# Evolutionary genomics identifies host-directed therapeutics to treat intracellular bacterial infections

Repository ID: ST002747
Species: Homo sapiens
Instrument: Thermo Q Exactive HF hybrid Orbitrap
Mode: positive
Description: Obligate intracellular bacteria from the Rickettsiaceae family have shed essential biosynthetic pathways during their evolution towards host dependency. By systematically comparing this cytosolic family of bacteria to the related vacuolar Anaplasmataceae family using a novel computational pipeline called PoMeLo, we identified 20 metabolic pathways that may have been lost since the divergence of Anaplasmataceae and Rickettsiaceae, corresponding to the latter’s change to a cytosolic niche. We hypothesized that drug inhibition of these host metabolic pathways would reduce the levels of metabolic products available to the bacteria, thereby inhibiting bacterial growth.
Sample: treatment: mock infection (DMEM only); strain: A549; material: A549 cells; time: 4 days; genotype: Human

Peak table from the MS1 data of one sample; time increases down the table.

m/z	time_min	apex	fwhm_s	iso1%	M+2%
109.5238	1.04	4.4e5	4	-	-
88.0505	1.04	4.2e5	4	-	-
282.8828	1.04	4.1e5	3	-	-
71.9721	1.04	4.1e5	3	-	-
382.8077	1.04	2.9e5	2	-	-
146.9481	1.04	2.7e5	2	-	-
314.1466	1.04	2.5e5	13	-	-
433.8189	1.04	2.1e6	4	-	-
332.9105	1.04	1.9e6	5	20	20
582.6574	1.04	1.5e6	2	-	-
409.8194	1.04	1.5e6	2	-	-
184.1695	1.04	1.4e6	2	-	-
503.7533	1.04	1.4e6	2	41	-
183.9849	1.04	1.2e6	17	-	-
400.8449	1.04	1.2e6	4	-	-
354.7686	1.04	1.0e6	2	-	-
623.6843	1.04	1.0e6	2	-	-
341.9234	1.04	9.1e5	5	-	-
495.7203	1.04	9.1e5	2	-	-
327.0079	1.04	9.0e5	5	-	-
116.0818	1.04	8.4e5	7	-	-
395.7952	1.04	8.4e5	4	-	-
403.8285	1.04	8.3e5	2	-	-
274.1647	1.04	7.7e5	2	-	-
83.0603	1.04	7.5e5	4	-	-
355.8759	1.04	6.4e5	4	-	-
185.9832	1.04	6.3e5	17	-	-
437.8138	1.04	6.1e5	3	-	-
277.8600	1.04	5.7e5	4	-	-
397.7933	1.04	5.5e5	4	-	-
304.9160	1.04	5.5e5	4	-	-
580.6617	1.04	5.4e5	2	-	-
142.9556	1.04	5.4e5	3	-	-
538.7228	1.04	5.2e5	4	-	-
642.6424	1.04	5.2e5	2	-	-
512.7277	1.04	5.2e5	2	-	-
384.8079	1.04	5.1e5	4	-	-
262.1648	1.04	4.9e5	2	-	-
149.0233	1.04	4.8e5	8	-	-
432.8210	1.04	4.7e5	3	-	-
147.0133	1.04	4.7e5	2	-	-
111.5219	1.04	4.7e5	11	-	-
158.9977	1.04	4.4e5	1	-	-
314.8495	1.04	4.0e5	4	-	-
379.8295	1.04	3.8e5	3	-	-
621.6880	1.04	3.8e5	2	-	-
316.8909	1.04	3.8e5	3	-	-
197.1535	1.04	3.7e5	4	-	-
295.8708	1.04	3.6e5	4	-	-
431.8233	1.04	3.6e5	4	-	-
230.0845	1.04	3.6e5	7	-	-
651.6792	1.04	3.6e5	4	-	-
553.7553	1.04	3.5e5	3	-	-
435.8193	1.04	3.3e5	3	-	-
82.2288	1.04	2.9e5	4	-	-
419.3148	1.04	2.5e5	2	-	-
149.0596	1.05	2.4e6	2	-	-
211.0964	1.05	1.7e6	2	-	-
174.9532	1.05	1.6e6	20	-	-
129.9586	1.05	1.5e6	5	-	-
142.9911	1.05	1.5e6	9	-	-
150.0912	1.05	1.1e6	2	-	-
137.0000	1.05	1.0e6	20	-	-
264.0226	1.05	1.0e6	2	-	-
158.1539	1.05	8.5e5	3	-	-
222.0121	1.05	8.1e5	2	-	-
281.0944	1.05	7.8e5	2	-	-
125.9722	1.05	7.2e5	8	-	-
165.1022	1.05	5.9e5	2	-	-
204.1231	1.05	5.7e5	4	-	-
143.9808	1.05	5.1e5	5	-	-
187.9810	1.05	4.5e5	5	-	-
171.9929	1.05	4.5e5	4	-	-
202.9960	1.05	4.3e5	5	-	-
272.1492	1.05	3.8e5	2	-	-
170.9610	1.05	3.7e5	5	-	-
86.0965	1.05	3.4e5	2	-	-
331.0019	1.05	2.8e5	9	-	-
107.0703	1.06	1.5e6	2	-	-
204.1018	1.06	1.0e6	2	-	-
240.1803	1.06	9.0e5	2	-	-
260.1492	1.06	8.2e5	3	-	-
89.0597	1.06	6.9e5	3	-	-
432.2375	1.06	6.0e5	2	-	-
169.1223	1.06	4.4e5	8	-	-
127.9676	1.06	4.0e5	5	-	-
238.1647	1.06	3.7e5	2	-	-
94.0651	1.06	3.3e5	4	-	-
288.1803	1.06	2.8e5	3	-	-
411.8196	1.06	2.6e5	4	-	-
228.1957	1.06	2.4e6	2	15	-
177.0690	1.06	1.9e6	2	-	-
231.1589	1.06	1.0e6	2	-	-
413.0088	1.06	8.9e5	2	-	-
371.9827	1.06	5.1e5	1	-	-
234.1336	1.06	5.1e5	2	-	-
88.0216	1.06	4.8e5	2	-	-
189.0481	1.06	3.2e5	2	-	-
272.1854	1.07	9.1e5	2	-	-
279.0931	1.07	6.9e5	2	-	-
